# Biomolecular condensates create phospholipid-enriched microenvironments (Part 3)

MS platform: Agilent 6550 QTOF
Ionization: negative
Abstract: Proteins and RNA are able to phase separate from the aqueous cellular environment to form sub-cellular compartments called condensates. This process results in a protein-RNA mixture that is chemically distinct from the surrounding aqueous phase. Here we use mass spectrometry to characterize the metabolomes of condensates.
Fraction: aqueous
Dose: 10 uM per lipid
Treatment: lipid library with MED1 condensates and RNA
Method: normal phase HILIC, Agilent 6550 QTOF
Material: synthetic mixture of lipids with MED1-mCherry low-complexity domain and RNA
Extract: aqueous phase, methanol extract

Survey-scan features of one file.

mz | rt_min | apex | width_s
281.067 | 8.58 | 7.0e3 | 6
470.021 | 8.58 | 7.0e3 | 7
267.125 | 8.58 | 7.0e3 | 11
41.998 | 8.58 | 6.5e3 | 13
575.021 | 8.58 | 6.4e3 | 6
330.028 | 8.60 | 1.8e4 | 12
348.903 | 8.60 | 1.4e4 | 17
196.903 | 8.60 | 1.2e4 | 9
142.996 | 8.60 | 1.2e4 | 64
278.913 | 8.60 | 8.9e3 | 14
634.057 | 8.60 | 8.0e3 | 15
485.009 | 8.60 | 7.7e3 | 16
194.090 | 8.60 | 7.5e3 | 15
332.022 | 8.60 | 7.4e3 | 15
113.989 | 8.60 | 7.3e3 | 7
617.036 | 8.60 | 6.8e3 | 9
213.013 | 8.60 | 6.6e3 | 10
97.960 | 8.61 | 3.3e4 | 27
143.108 | 8.61 | 3.0e4 | 90
284.941 | 8.61 | 1.2e4 | 17
246.999 | 8.61 | 1.0e4 | 9
302.015 | 8.61 | 1.0e4 | 17
287.012 | 8.61 | 9.9e3 | 12
458.001 | 8.61 | 9.9e3 | 7
170.011 | 8.61 | 9.5e3 | 17
241.006 | 8.61 | 9.0e3 | 6
215.091 | 8.61 | 8.6e3 | 6
353.042 | 8.61 | 7.9e3 | 11
297.244 | 8.61 | 7.6e3 | 14
299.011 | 8.61 | 7.4e3 | 9
255.000 | 8.61 | 6.2e3 | 8
331.039 | 8.63 | 3.3e4 | 12
116.072 | 8.63 | 2.2e4 | 9
334.863 | 8.63 | 1.7e4 | 20
189.050 | 8.63 | 1.4e4 | 8
213.150 | 8.63 | 1.1e4 | 26
356.888 | 8.63 | 1.0e4 | 17
435.006 | 8.63 | 1.0e4 | 16
508.043 | 8.63 | 9.4e3 | 18
307.002 | 8.63 | 9.3e3 | 8
337.898 | 8.63 | 9.0e3 | 8
405.015 | 8.63 | 8.6e3 | 15
215.066 | 8.63 | 8.1e3 | 17
116.037 | 8.63 | 8.1e3 | 6
242.221 | 8.63 | 7.9e3 | 17
314.928 | 8.63 | 7.8e3 | 16
215.128 | 8.63 | 7.8e3 | 16
378.015 | 8.63 | 7.3e3 | 17
181.026 | 8.63 | 7.0e3 | 6
160.936 | 8.63 | 6.7e3 | 5
295.930 | 8.63 | 6.6e3 | 8
276.996 | 8.65 | 1.8e4 | 20
335.901 | 8.65 | 1.1e4 | 6
373.053 | 8.65 | 1.0e4 | 9
231.175 | 8.65 | 9.9e3 | 23
377.003 | 8.65 | 8.6e3 | 6
236.000 | 8.65 | 7.5e3 | 9
324.918 | 8.65 | 7.5e3 | 12
434.018 | 8.65 | 6.9e3 | 11
281.102 | 8.66 | 1.4e4 | 61
248.081 | 8.66 | 1.4e4 | 22
311.295 | 8.66 | 1.2e4 | 34
325.310 | 8.66 | 1.1e4 | 19
195.139 | 8.66 | 9.9e3 | 7
393.267 | 8.66 | 9.6e3 | 19
201.113 | 8.66 | 9.0e3 | 17
138.020 | 8.66 | 8.5e3 | 15
186.085 | 8.66 | 8.5e3 | 17
352.863 | 8.66 | 7.8e3 | 8
156.029 | 8.66 | 6.8e3 | 7
306.009 | 8.66 | 6.6e3 | 5
235.923 | 8.68 | 1.1e4 | 24
980.019 | 8.68 | 1.0e4 | 19
192.911 | 8.68 | 9.0e3 | 17
462.091 | 8.70 | 1.6e4 | 7
351.035 | 8.70 | 1.2e4 | 6
199.098 | 8.70 | 1.0e4 | 18
212.985 | 8.70 | 8.7e3 | 8
406.160 | 8.70 | 8.6e3 | 19
402.001 | 8.71 | 1.3e4 | 8
358.020 | 8.71 | 1.1e4 | 28
276.046 | 8.73 | 3.3e4 | 18
284.048 | 8.75 | 2.7e4 | 14
382.018 | 8.75 | 1.5e4 | 15
174.088 | 8.76 | 2.6e4 | 18
440.013 | 8.76 | 1.4e4 | 22
218.990 | 8.76 | 1.0e4 | 47
244.057 | 8.78 | 1.3e4 | 15
250.146 | 8.78 | 1.3e4 | 64
441.249 | 8.80 | 2.3e4 | 10
253.144 | 8.80 | 2.1e4 | 69
331.030 | 8.80 | 1.5e4 | 5
418.026 | 8.80 | 1.1e4 | 17
157.123 | 8.81 | 3.7e4 | 111
455.756 | 8.81 | 2.5e4 | 12
171.102 | 8.81 | 2.5e4 | 41
260.956 | 8.81 | 1.5e4 | 51
460.019 | 8.81 | 1.4e4 | 12
854.361 | 8.81 | 1.3e4 | 6
243.062 | 8.83 | 2.8e4 | 6
182.989 | 8.83 | 2.0e4 | 21
204.058 | 8.83 | 1.8e4 | 11
226.993 | 8.83 | 1.7e4 | 21
261.034 | 8.83 | 1.6e4 | 15
238.984 | 8.83 | 1.2e4 | 10
159.067 | 8.85 | 4.2e4 | 17
61.988 | 8.85 | 4.0e4 | 147
88.040 | 8.85 | 3.7e4 | 16
201.076 | 8.85 | 1.5e4 | 8
220.045 | 8.85 | 1.1e4 | 6
146.989 | 8.85 | 1.0e4 | 26
243.023 | 8.85 | 1.0e4 | 7
241.217 | 8.86 | 4.2e4 | 141
306.000 | 8.86 | 1.7e4 | 14
302.994 | 8.86 | 1.4e4 | 7
187.096 | 8.86 | 1.4e4 | 24
337.204 | 8.86 | 1.2e4 | 27
250.001 | 8.86 | 9.6e3 | 8
231.003 | 8.86 | 9.4e3 | 24
211.134 | 8.88 | 2.4e4 | 84
161.045 | 8.88 | 2.1e4 | 9
204.016 | 8.88 | 1.7e4 | 12
321.001 | 8.88 | 1.2e4 | 24
980.018 | 8.88 | 1.2e4 | 28
287.954 | 8.88 | 9.4e3 | 23
430.835 | 8.88 | 8.5e3 | 11
352.860 | 8.88 | 7.2e3 | 9
156.030 | 8.89 | 1.9e4 | 9
275.046 | 8.89 | 1.8e4 | 11
365.236 | 8.89 | 1.7e4 | 69
249.976 | 8.89 | 1.7e4 | 68
173.080 | 8.89 | 1.3e4 | 14
348.904 | 8.89 | 1.2e4 | 8
257.139 | 8.89 | 1.1e4 | 24
435.007 | 8.89 | 8.2e3 | 23
284.013 | 8.89 | 8.0e3 | 14
269.139 | 8.91 | 2.3e4 | 72
275.165 | 8.91 | 2.0e4 | 69
183.003 | 8.91 | 1.4e4 | 21
343.018 | 8.91 | 9.8e3 | 8
225.146 | 8.91 | 9.6e3 | 23
197.020 | 8.91 | 9.1e3 | 10
248.022 | 8.91 | 8.3e3 | 8
401.018 | 8.91 | 8.1e3 | 22
287.009 | 8.91 | 8.0e3 | 11
437.014 | 8.91 | 7.8e3 | 20
191.038 | 8.91 | 7.7e3 | 4
301.030 | 8.93 | 2.3e4 | 15
173.046 | 8.93 | 2.1e4 | 8
210.006 | 8.93 | 1.6e4 | 20
236.004 | 8.93 | 1.3e4 | 24
307.002 | 8.93 | 1.1e4 | 6
370.018 | 8.93 | 1.1e4 | 6
257.078 | 8.93 | 1.0e4 | 8
92.996 | 8.93 | 9.8e3 | 25
423.012 | 8.93 | 9.5e3 | 25
392.049 | 8.93 | 9.4e3 | 18
452.877 | 8.93 | 8.7e3 | 8
265.108 | 8.93 | 7.7e3 | 8
286.003 | 8.93 | 7.3e3 | 9
314.925 | 8.93 | 7.2e3 | 14
499.017 | 8.93 | 6.6e3 | 12
425.018 | 8.93 | 6.5e3 | 9
215.128 | 8.93 | 6.1e3 | 7
708.083 | 8.95 | 1.3e4 | 56
618.060 | 8.95 | 9.9e3 | 7
441.007 | 8.95 | 9.3e3 | 24
267.233 | 8.95 | 8.3e3 | 24
447.026 | 8.95 | 7.6e3 | 5
267.125 | 8.95 | 7.0e3 | 10
175.995 | 8.96 | 4.3e4 | 11
616.059 | 8.96 | 1.8e4 | 64
370.057 | 8.96 | 1.3e4 | 24
730.985 | 8.96 | 1.3e4 | 6
732.983 | 8.96 | 1.2e4 | 7
127.002 | 8.96 | 9.7e3 | 23
649.065 | 8.96 | 9.3e3 | 11
330.893 | 8.96 | 9.1e3 | 10
552.945 | 8.96 | 8.7e3 | 6
252.133 | 8.96 | 8.5e3 | 22
289.012 | 8.96 | 8.1e3 | 9
453.002 | 8.96 | 7.2e3 | 11
485.014 | 8.96 | 7.2e3 | 8
372.021 | 8.96 | 6.9e3 | 7
710.997 | 8.98 | 3.9e4 | 8
707.001 | 8.98 | 3.4e4 | 9
374.981 | 8.98 | 3.2e4 | 10
94.981 | 8.98 | 3.1e4 | 101
367.012 | 8.98 | 2.7e4 | 21
253.914 | 8.98 | 2.6e4 | 24
376.983 | 8.98 | 2.2e4 | 12
266.930 | 8.98 | 2.2e4 | 26
548.945 | 8.98 | 1.8e4 | 10
177.993 | 8.98 | 1.7e4 | 10
550.942 | 8.98 | 1.2e4 | 7
434.862 | 8.98 | 1.2e4 | 25
337.033 | 8.98 | 1.1e4 | 6
728.989 | 8.98 | 1.1e4 | 5
195.139 | 8.98 | 9.1e3 | 23
330.020 | 8.98 | 8.8e3 | 15
